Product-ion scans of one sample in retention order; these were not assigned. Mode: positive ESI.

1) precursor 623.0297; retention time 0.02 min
393.9724	37
455.9852	40
475.9940	48
540.0037	89
558.0172	46
623.0373	100

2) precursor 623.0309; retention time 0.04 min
352.9358	18
413.9858	17
540.0079	100
541.0116	18
558.0193	31
623.0266	73

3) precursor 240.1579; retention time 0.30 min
91.0527	38
92.0540	8
93.0683	29
94.0708	6
103.0525	30
105.0587	9
107.0463	7
117.0542	5
118.0627	16
119.0460	10
120.0783	28
121.0627	99
122.0662	14
130.0634	69
131.0484	8
131.0699	9
133.0513	57
134.0572	6
136.0753	6
146.0585	9
148.0730	100
149.0781	16

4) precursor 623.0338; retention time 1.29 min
125.9915	10
204.9762	12
225.9232	10
289.9450	10
294.9574	8
311.9545	9
330.9377	11
349.9542	9
351.9645	10
373.9604	11
393.9656	37
405.2181	9
413.9807	8
415.9666	10
455.9903	11
477.5797	10
477.9861	53
540.0013	75
558.0143	19
560.0223	9
566.6700	10
623.0350	100

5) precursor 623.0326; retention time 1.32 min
185.9499	12
231.0581	12
266.9324	10
290.9320	16
309.9518	12
333.9460	10
351.9580	15
353.9532	10
378.9966	10
393.9725	19
394.9727	17
395.9727	21
414.8609	9
415.9863	14
455.9913	16
477.9954	20
479.0179	10
493.9940	10
495.9991	11
525.1933	10
540.0076	60
623.0302	100

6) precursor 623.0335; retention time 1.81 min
205.9554	12
216.0807	12
223.1083	14
264.9457	17
269.9980	12
292.9436	13
331.9488	12
352.9432	18
393.9715	32
396.9053	13
415.9709	30
431.2127	15
455.9871	12
457.9926	11
476.0042	39
477.0049	21
477.9787	14
540.0060	100
541.0074	13
546.7149	14
558.0012	12
623.0356	79

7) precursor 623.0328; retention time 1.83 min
142.9395	7
198.9001	6
269.9425	9
274.9367	6
287.9820	6
289.9405	9
292.9214	7
296.8566	7
354.9530	6
373.9658	7
393.9628	10
408.3397	12
455.9859	9
456.9969	6
475.9917	10
477.0000	6
477.9862	13
484.9701	6
540.0037	45
558.0237	18
559.0205	8
623.0306	100

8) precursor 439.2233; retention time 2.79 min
110.0688	77
120.0784	38
129.1000	21
136.0749	25
143.1160	46
157.1320	16
190.0924	12
193.0975	13
195.0761	14
215.1383	100
221.1005	19
227.1006	28
228.0978	21
235.1160	12
244.1666	12
267.1047	27
354.1709	59
354.6722	17
356.1429	45
378.1450	13
396.1489	20
424.1461	23

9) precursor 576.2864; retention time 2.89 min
110.0685	11
129.1001	3
159.0739	4
173.0883	5
187.1073	5
193.0896	4
229.1564	4
234.1436	8
263.1477	6
320.1710	14
321.1738	3
336.1497	4
343.1554	3
348.1675	13
349.1728	5
350.1549	4
371.1610	4
471.2356	5
471.7342	5
557.2997	4
574.2854	4
576.2886	100

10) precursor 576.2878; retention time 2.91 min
110.0723	36
115.0838	12
136.0783	14
154.0618	11
187.1055	14
201.1244	14
203.1227	9
215.1360	11
216.1615	11
228.1283	30
229.1542	37
243.1325	21
321.1763	20
348.1659	40
368.1424	10
371.1624	12
384.1978	10
471.7319	9
473.7264	10
537.2061	11
556.9391	9
576.2877	100

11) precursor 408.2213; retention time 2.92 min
84.0811	14
86.0923	11
110.0675	19
113.0686	18
120.0773	21
129.1011	54
132.1004	15
136.0736	41
141.1002	36
143.1165	25
182.0852	16
187.1068	11
201.1231	100
202.1192	11
203.0983	12
224.1119	15
229.1554	16
233.1608	13
240.1365	12
358.1806	13
386.1801	34
387.1843	13

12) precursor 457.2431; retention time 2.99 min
113.0679	22
115.0863	15
129.0993	22
130.0875	21
132.0991	18
182.0759	15
185.0929	11
201.1207	17
215.1373	100
225.1195	13
227.1024	11
229.1590	20
240.1354	10
243.1278	12
255.1345	11
264.0981	12
272.1600	17
281.1180	11
326.1429	17
345.2200	17
429.2219	11
440.2172	12

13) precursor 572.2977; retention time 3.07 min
116.0690	38
183.1446	33
185.0900	27
186.1254	30
203.1011	81
215.1370	40
229.1537	94
231.0964	100
313.1863	41
343.1590	29
345.1405	29
416.6930	27
428.2493	33
433.7337	28
442.2289	30
456.2213	31
456.7075	32
464.7217	71
465.2290	28
507.2596	49
507.7651	30
570.2786	28

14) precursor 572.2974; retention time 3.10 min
129.1033	41
185.0922	24
203.1002	66
215.1316	34
218.1246	24
229.1537	100
230.1112	30
231.0968	89
244.0855	24
245.0715	24
276.1302	28
313.1889	25
343.1624	30
424.2155	28
442.2300	38
455.7080	31
456.2083	52
464.7220	38
490.2925	26
498.2555	26
507.2632	44
521.7491	24

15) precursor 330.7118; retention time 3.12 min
86.0934	22
112.0839	34
120.0779	79
129.0982	57
136.0736	30
137.0815	15
149.0607	32
156.0727	19
157.1081	47
158.0602	15
173.1301	16
174.1320	52
186.1490	16
197.1263	15
201.1257	15
230.0768	16
234.1761	34
263.1443	28
267.1861	14
268.1792	24
284.2165	15
285.2049	100

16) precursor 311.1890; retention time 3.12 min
88.0346	9
110.0703	56
120.0808	17
129.1025	33
136.0826	9
162.1005	18
164.0793	10
166.0565	19
174.1291	12
180.0808	9
181.1070	11
207.1178	25
209.1026	29
210.1031	12
235.1177	100
236.1219	10
244.1314	9
254.1475	10
261.1532	8
287.1458	20
296.1435	9
306.1566	12

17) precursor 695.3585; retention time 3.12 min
110.0693	13
187.1019	10
215.1319	11
229.1566	10
244.0928	10
274.1540	9
279.0907	11
397.2077	9
436.1896	12
441.1635	9
444.1834	9
455.2647	9
481.2037	10
539.5339	9
564.2665	9
574.3083	13
691.6806	9
692.2964	10
693.2628	9
693.3187	9
693.3715	20
695.3591	100

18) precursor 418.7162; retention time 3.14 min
86.0939	16
120.0770	19
129.0994	23
136.0735	15
142.1203	14
143.1155	17
147.1158	12
187.1405	100
188.1482	11
195.1122	10
201.1237	30
213.0913	12
215.1350	26
219.1387	20
226.1218	15
228.1295	17
229.1156	22
243.1328	11
251.1116	11
253.1343	10
270.1657	10
322.1855	10

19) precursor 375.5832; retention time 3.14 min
84.0784	12
86.0937	22
110.0705	22
120.0779	30
129.0996	100
130.1049	15
132.0973	16
143.1168	19
155.0783	13
185.0894	14
197.1254	40
205.1167	14
215.1368	39
216.1398	16
229.1221	13
240.1334	15
243.1320	16
243.1666	12
253.0897	16
257.1360	12
263.1414	15
357.2441	13

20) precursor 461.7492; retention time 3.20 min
86.0946	33
120.0788	31
129.0994	28
132.0979	19
136.0736	55
166.0831	23
173.1280	21
187.1444	34
201.1218	100
215.1372	29
216.0949	22
217.0761	20
217.1389	20
229.1156	35
231.1085	33
233.1506	34
243.1317	37
263.1463	18
270.1128	21
314.6663	20
380.2307	19
461.7521	24

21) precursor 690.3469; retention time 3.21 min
129.0970	10
157.0958	10
157.1326	11
167.0801	13
185.0882	25
185.1278	22
233.0936	17
251.1032	46
252.1323	14
256.1713	10
268.1311	13
270.1393	12
286.1333	15
314.1655	10
355.1986	11
387.2240	40
435.1880	100
436.1956	14
474.2522	19
506.2267	35
688.3812	15
690.3466	24

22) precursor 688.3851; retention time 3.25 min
157.0968	10
185.0927	8
187.1415	24
197.1247	9
199.0697	11
199.1052	25
213.1246	8
215.1392	9
229.1529	10
286.1331	7
357.1821	7
357.2130	10
369.2126	10
387.2209	100
474.2535	22
553.2933	12
571.3001	12
662.3716	8
685.3539	7
685.8917	7
686.4611	8
688.3876	13

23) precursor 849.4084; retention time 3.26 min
165.0560	2
213.0890	4
215.1363	5
229.1488	2
315.1626	3
320.1801	3
345.2099	2
348.1654	16
405.1967	3
432.2386	3
457.2585	4
502.2505	19
503.2503	5
560.2550	6
639.3154	4
643.2783	3
661.3004	6
718.3065	3
808.0070	5
831.4115	4
834.3967	2
849.4124	100

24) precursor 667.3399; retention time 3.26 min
86.0940	6
120.0788	5
129.1000	7
183.1557	4
185.0500	4
213.0885	4
230.1126	100
231.1157	6
234.1221	6
241.0820	4
244.0947	6
251.1045	7
284.1608	5
297.1548	36
298.1606	4
325.1491	23
343.1999	9
390.2027	4
438.2207	6
664.3701	5
665.8157	5
667.3474	4

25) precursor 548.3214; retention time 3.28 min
86.0943	31
129.0995	19
173.0896	16
197.1266	16
199.1794	100
200.1808	20
201.0875	17
201.1264	35
203.1023	27
215.1373	47
227.1737	66
229.1193	19
231.0952	23
244.1628	29
263.1389	30
300.1505	23
302.1331	40
325.1896	29
358.2076	28
415.2150	24
437.2312	20
539.3182	25

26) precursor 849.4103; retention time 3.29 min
110.0703	17
215.1351	12
217.0770	11
242.1991	9
274.0907	12
315.1343	10
348.1674	17
431.2433	9
485.1628	11
502.2446	29
503.2538	16
541.1857	9
560.2462	13
577.2823	9
601.2221	9
626.2849	8
748.8035	9
808.0059	28
809.0127	10
811.0139	9
836.4412	14
849.4135	100

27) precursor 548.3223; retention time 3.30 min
86.0940	37
120.0780	19
197.1281	24
199.1799	100
201.0865	18
201.1194	27
203.1032	31
215.1359	39
227.1747	57
228.1782	19
231.0972	20
244.1615	34
263.1383	27
264.1432	16
302.1364	39
325.1873	40
341.1806	23
358.2105	17
415.2161	16
482.7819	15
539.3209	17
548.3206	25

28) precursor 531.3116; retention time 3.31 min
116.0710	23
129.1032	23
136.0744	16
159.0925	25
199.1770	69
200.1342	18
201.1244	32
212.1018	24
213.0992	19
215.1374	100
217.0827	25
228.1341	27
229.1196	16
229.1512	27
268.1427	54
287.1357	18
397.2162	19
450.2430	16
455.9245	19
456.2516	19
526.7808	28
527.7889	19

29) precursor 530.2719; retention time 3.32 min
86.0948	5
116.0676	5
120.0810	10
132.1003	5
187.1075	8
188.0716	5
197.1262	4
199.1790	10
201.1231	5
215.1395	19
228.1309	3
229.1542	13
243.1284	4
263.1370	14
268.1439	8
269.1282	3
299.1703	3
300.1589	5
302.1415	4
340.1640	3
502.9901	4
530.2715	100

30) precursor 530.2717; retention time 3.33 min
86.0941	6
116.0685	5
120.0787	6
173.0908	3
189.1217	3
199.1774	4
201.1224	9
213.1583	3
215.1361	6
227.1769	4
228.1363	5
229.1499	4
243.1405	4
251.1115	3
254.1445	3
263.1463	4
268.1417	14
273.1370	5
300.1541	5
415.2089	4
433.2137	5
530.2700	100

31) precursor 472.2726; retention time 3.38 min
86.0952	46
120.0786	74
129.1013	100
143.1156	37
147.1091	24
171.1122	20
187.1132	21
195.1105	21
201.1211	55
215.1374	40
228.1373	30
229.1530	49
230.0782	21
243.1441	23
245.1838	27
246.1460	20
246.1859	17
254.1502	17
338.1363	19
344.1768	17
455.2560	22
470.2957	30

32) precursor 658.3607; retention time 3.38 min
215.1351	36
229.1530	23
274.0889	20
279.1339	96
280.1359	23
343.1646	17
386.7245	20
414.2023	17
415.2112	20
447.7056	16
481.2990	28
483.7749	19
508.7603	21
509.2713	19
519.2847	18
544.2692	19
610.7878	18
655.3578	25
655.6320	16
655.8545	20
656.3416	32
658.3577	100

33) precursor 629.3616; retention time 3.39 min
120.0778	17
129.1000	18
136.0727	32
186.1212	19
187.1057	38
201.1213	22
229.1524	28
235.1424	19
243.1459	18
263.1371	28
305.1490	16
350.1730	100
351.1710	31
354.1733	18
371.1880	16
421.2404	20
449.2363	23
450.2432	18
463.1910	18
475.7284	22
626.3010	17
629.3523	30

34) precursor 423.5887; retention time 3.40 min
84.0776	30
120.0771	39
129.1006	85
136.0722	41
166.0827	22
169.0973	23
173.0908	22
186.1236	100
197.1593	29
201.0844	25
227.0990	36
281.1954	42
283.1365	45
285.1912	22
300.1653	26
370.2772	24
395.2400	20
398.2739	62
399.2907	20
412.2246	25
413.2468	54
418.2585	23

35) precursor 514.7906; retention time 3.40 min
102.0553	16
110.0698	16
169.0948	15
173.1252	25
186.1255	15
187.0727	18
187.1058	25
189.1276	14
199.1070	14
201.1224	37
203.1041	14
215.1362	66
229.1184	22
229.1534	28
243.1321	35
286.1376	13
286.1767	19
300.1709	16
408.6751	17
458.2526	21
506.7903	16
514.7921	100

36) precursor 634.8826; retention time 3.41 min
186.1181	14
187.1051	13
201.1196	20
229.1215	9
267.1776	14
280.1264	14
285.1822	15
342.2030	18
357.1772	30
370.2861	10
383.2229	9
389.1263	15
398.2760	24
408.1891	10
448.7708	11
575.3506	15
631.3048	12
632.3450	14
632.8478	11
633.3044	10
633.3349	14
634.8794	100

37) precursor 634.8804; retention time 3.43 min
129.0976	9
136.0719	10
147.1121	9
186.1247	20
197.1248	14
201.1230	12
229.1153	17
268.1828	9
285.1893	19
341.2183	14
343.1670	10
357.1684	18
389.2099	13
398.2759	37
408.1809	11
419.1534	9
445.2127	22
445.7230	11
565.3583	11
632.3367	41
633.3292	29
634.8812	100

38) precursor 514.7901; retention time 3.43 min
86.0936	21
120.0783	22
129.1026	41
136.0751	42
157.0960	36
159.0755	34
182.0812	30
186.1216	68
187.1056	24
201.1205	59
215.1385	100
229.1560	23
243.1342	90
300.1555	23
343.1664	25
357.1761	48
368.1872	22
458.2572	21
460.2462	30
512.2559	30
513.2280	23
514.7888	87

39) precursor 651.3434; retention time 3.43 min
86.0903	7
120.0787	9
189.0826	6
201.1229	9
212.1019	5
215.1365	6
217.0824	12
226.1597	5
229.1164	6
244.0894	7
253.1643	18
258.1393	7
270.1887	12
288.1999	28
305.1606	16
418.2321	6
435.2701	100
436.2718	31
486.2708	8
504.2747	12
649.2918	6
651.3478	100

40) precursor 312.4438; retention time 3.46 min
84.0779	15
110.0686	41
127.0854	15
129.1001	35
130.0614	15
136.0735	13
155.0809	28
156.0744	100
157.1080	16
159.0893	20
175.1413	13
183.1471	32
225.1233	11
225.1679	33
231.1220	12
242.2010	42
253.0947	11
254.1658	12
270.1932	33
284.1247	25
284.1750	13
285.1304	11

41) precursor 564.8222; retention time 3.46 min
120.0786	23
129.1006	30
133.0884	19
136.0740	60
189.0864	43
201.1232	26
215.1371	53
249.1587	72
277.1530	36
300.1179	88
301.1174	23
318.1268	100
348.1872	26
356.2192	18
391.2321	21
398.2038	27
413.2047	23
426.7472	20
431.2073	23
439.2289	25
562.3090	18
564.8247	28

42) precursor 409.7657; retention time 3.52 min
120.0788	100
121.0815	13
129.0999	28
132.1006	17
136.0745	25
159.0933	16
166.0840	66
186.0928	20
187.0882	20
187.1115	16
197.1293	37
207.0876	15
210.7815	13
215.1357	24
243.1367	26
249.1197	15
250.1266	15
277.1161	15
285.2022	21
287.8149	13
397.1855	12
398.2813	37

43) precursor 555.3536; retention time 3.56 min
86.0948	13
120.0778	12
129.1003	16
130.0852	11
147.1100	18
155.0795	11
199.1796	9
215.1376	11
218.1486	18
229.1533	18
230.1547	8
258.1436	23
259.1458	9
263.0981	9
297.1537	45
325.1505	42
326.1521	9
331.2293	8
371.2278	19
410.2361	11
438.2308	16
555.3535	100

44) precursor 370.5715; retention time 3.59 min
84.0776	15
127.0836	12
129.1001	25
130.0846	16
141.0634	12
147.1105	20
155.0806	31
157.1070	25
157.1321	12
183.1530	13
187.0670	14
210.1601	10
218.1471	17
225.1690	29
242.1957	56
256.1299	11
269.2043	16
270.1903	73
271.1876	12
284.1231	80
355.2798	100
356.2826	14

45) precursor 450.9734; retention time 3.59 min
86.0948	29
110.0684	15
120.0779	21
129.0999	72
143.1184	11
166.0848	21
173.1271	31
187.1426	11
199.1789	100
200.1795	15
201.1201	16
226.1552	32
227.1731	30
229.1512	17
240.1334	31
243.1898	12
260.1946	19
283.1731	15
286.1319	13
325.2217	13
382.2423	23
441.2835	14

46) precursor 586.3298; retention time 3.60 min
86.0947	89
116.0691	38
118.0852	81
120.0782	33
129.0998	55
143.1162	100
169.0988	47
171.1124	60
215.1383	95
227.1756	37
229.1534	95
231.0964	49
231.1699	58
243.1291	37
244.0934	67
284.1897	41
311.1655	43
344.1771	57
357.1799	51
398.2416	34
499.2870	46
503.9420	39

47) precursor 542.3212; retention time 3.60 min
120.0789	25
166.0845	18
205.0963	6
213.0867	5
215.1375	6
229.1526	17
231.0986	6
249.1223	48
250.1269	9
267.1316	100
268.1367	15
277.1174	60
278.1207	6
299.1671	4
316.1840	6
334.1377	5
360.1591	7
378.1635	27
379.1647	6
436.2460	15
525.2305	18
526.2385	6

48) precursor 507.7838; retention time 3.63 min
86.0945	27
110.0703	17
120.0792	58
129.1000	22
159.0887	37
166.0835	18
173.1265	77
185.1638	32
201.1211	55
213.1575	36
215.1389	100
228.1329	22
229.1145	29
229.1515	37
230.0756	42
263.1396	27
277.1183	43
286.1343	17
298.1575	18
315.1799	27
387.2052	28
500.2752	31

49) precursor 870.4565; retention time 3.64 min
213.0830	7
215.1426	9
285.1625	8
287.1355	8
359.2320	13
398.1676	41
399.1659	7
497.2326	19
611.3024	8
622.2817	12
623.2855	7
626.2863	7
628.3264	100
629.3351	27
630.3273	13
640.2877	19
721.3417	15
721.3932	7
739.3615	28
740.3570	7
868.8840	7
870.4584	73

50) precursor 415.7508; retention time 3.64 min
86.0940	26
120.0773	37
129.0637	17
129.1017	31
132.1002	20
143.1166	100
171.1105	64
185.1249	24
185.1668	17
199.1770	27
200.1397	20
215.1386	18
227.0637	25
235.1097	17
236.1108	20
243.1469	17
245.1858	76
246.1893	20
257.1642	17
272.1709	22
284.1277	21
288.1981	16

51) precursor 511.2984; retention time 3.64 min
102.0501	24
110.0685	38
120.0816	35
129.1005	67
136.0737	37
155.0785	26
166.0857	27
173.1249	29
186.1223	33
201.1236	43
202.0783	21
202.1248	26
203.0633	21
215.1369	100
229.1178	26
229.1544	88
230.0745	26
263.1409	21
279.1651	20
338.1810	22
386.1771	41
442.4850	20

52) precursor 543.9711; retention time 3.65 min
86.0935	44
120.0784	60
129.0996	100
166.0827	35
171.1122	27
173.1258	34
183.1495	36
187.1030	36
188.0703	32
199.1849	43
201.1173	57
203.1091	36
215.1357	59
226.1221	31
229.1172	31
235.1134	68
267.1286	27
298.1391	54
316.1831	92
411.2208	45
542.3171	69
543.9675	79

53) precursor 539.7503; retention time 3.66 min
120.0781	34
129.0992	24
136.0790	31
159.0889	19
188.0689	100
201.1237	17
205.0948	72
215.1366	22
229.1494	19
233.1603	20
235.1163	24
243.1389	39
277.1171	15
277.1530	21
295.1645	37
296.1642	15
318.1806	23
345.1665	17
346.1692	15
406.1931	16
415.2411	20
529.2772	16

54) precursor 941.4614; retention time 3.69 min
183.1483	5
298.1825	6
374.2076	19
375.2068	5
391.2385	6
411.2625	5
503.2488	19
531.2050	15
531.2605	4
532.2074	5
556.3093	4
560.2688	4
574.3396	4
575.3337	4
587.3295	4
685.3505	6
703.3668	9
741.3458	100
742.3481	21
743.3544	10
938.4446	5
941.4578	54

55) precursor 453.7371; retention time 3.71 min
86.0942	45
120.0787	100
173.1267	56
175.1183	31
184.0703	76
185.0557	66
187.1442	36
197.1360	27
199.1770	35
202.0817	62
229.1540	58
230.0755	100
235.1052	35
243.1371	29
271.1796	27
281.1107	29
288.1977	36
375.2233	27
386.1593	31
417.2411	56
418.2456	38
451.2315	35

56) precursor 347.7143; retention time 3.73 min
86.0940	20
110.0691	57
120.0777	12
132.0991	21
136.0739	18
155.0920	5
164.0763	4
178.1328	17
223.1532	56
224.1547	8
233.1378	12
234.1247	5
242.1485	6
250.1663	7
251.1484	100
252.1495	16
268.1754	8
271.1786	7
302.1591	19
319.2116	5
335.2233	5
344.1744	17

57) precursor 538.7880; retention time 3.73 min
110.0703	13
120.0782	82
129.1024	12
136.0708	18
187.1032	11
215.1351	33
217.1395	11
233.1628	100
234.1661	25
243.1336	33
244.0915	12
261.1572	23
262.1599	10
265.1150	11
277.1165	18
280.1286	10
293.1107	11
295.1680	13
297.1316	9
361.1833	17
474.2664	31
538.7861	16

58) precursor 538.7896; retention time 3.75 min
86.0939	22
120.0782	95
129.0982	20
132.1019	21
143.1151	19
159.0929	22
211.1403	28
215.1378	24
229.1504	19
233.1657	100
234.1650	24
243.1292	23
245.1857	18
261.1566	68
263.1378	18
265.1132	21
277.1153	19
293.1139	23
361.1825	33
474.2722	47
536.2739	18
538.7866	42

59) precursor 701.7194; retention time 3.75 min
228.1298	13
229.1496	12
341.2164	8
344.1794	7
360.1448	7
376.1836	7
377.1818	6
401.1987	9
498.2380	7
546.2427	6
640.2924	7
693.3575	6
695.7016	7
696.0541	8
696.3763	10
698.5139	7
698.7036	10
698.8818	7
699.2958	9
699.3477	9
699.4052	9
701.7181	100

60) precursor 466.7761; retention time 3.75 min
86.0930	7
136.0767	6
141.1000	11
156.0968	8
169.0945	15
183.1101	8
201.1217	100
202.1294	8
203.0863	5
229.1178	20
235.1043	5
243.1379	5
249.1592	9
260.1949	11
261.1205	7
261.1957	5
282.1761	9
332.1634	6
417.2437	7
428.2851	49
429.2841	8
445.2453	10

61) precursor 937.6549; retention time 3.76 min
204.1072	8
366.1353	9
408.2485	10
640.3010	9
679.2968	9
785.2798	10
843.8773	11
847.3666	9
847.6250	8
870.9185	9
882.8514	8
885.8874	9
915.6217	12
919.9457	8
933.3997	9
933.4353	9
933.5419	14
934.4319	10
934.5460	18
935.4218	11
935.9587	22
937.6457	100

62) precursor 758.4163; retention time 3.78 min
129.1026	5
187.1063	100
188.1104	5
213.1603	8
288.1535	29
289.1533	10
401.2360	7
558.2976	5
558.7986	6
614.8369	11
615.8356	5
656.8499	9
665.3633	20
665.8675	15
666.3724	7
666.8685	9
749.4111	8
749.9240	11
755.4094	8
756.3885	5
756.7141	9
758.4060	20

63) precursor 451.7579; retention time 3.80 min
120.0786	21
173.1275	100
174.1306	11
175.1166	11
184.0690	24
185.0552	14
201.1224	44
202.0805	56
230.0770	66
249.1219	12
254.1604	24
271.1750	11
277.1165	11
281.1118	18
288.2016	21
302.1678	16
343.1605	18
351.7014	23
352.2021	12
401.2280	22
416.1940	13
417.2435	51

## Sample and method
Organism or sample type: Homo sapiens
MS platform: maXis
Sample: clinical group: cystic fibrosis; material: sputum; method: Bruker maXis Impact II, C18 reversed-phase LC-MS/MS; extract: ethyl acetate and methanol
Dataset: Longitudinal CF Sputum Samples
Tags: Cystic Fibrosis
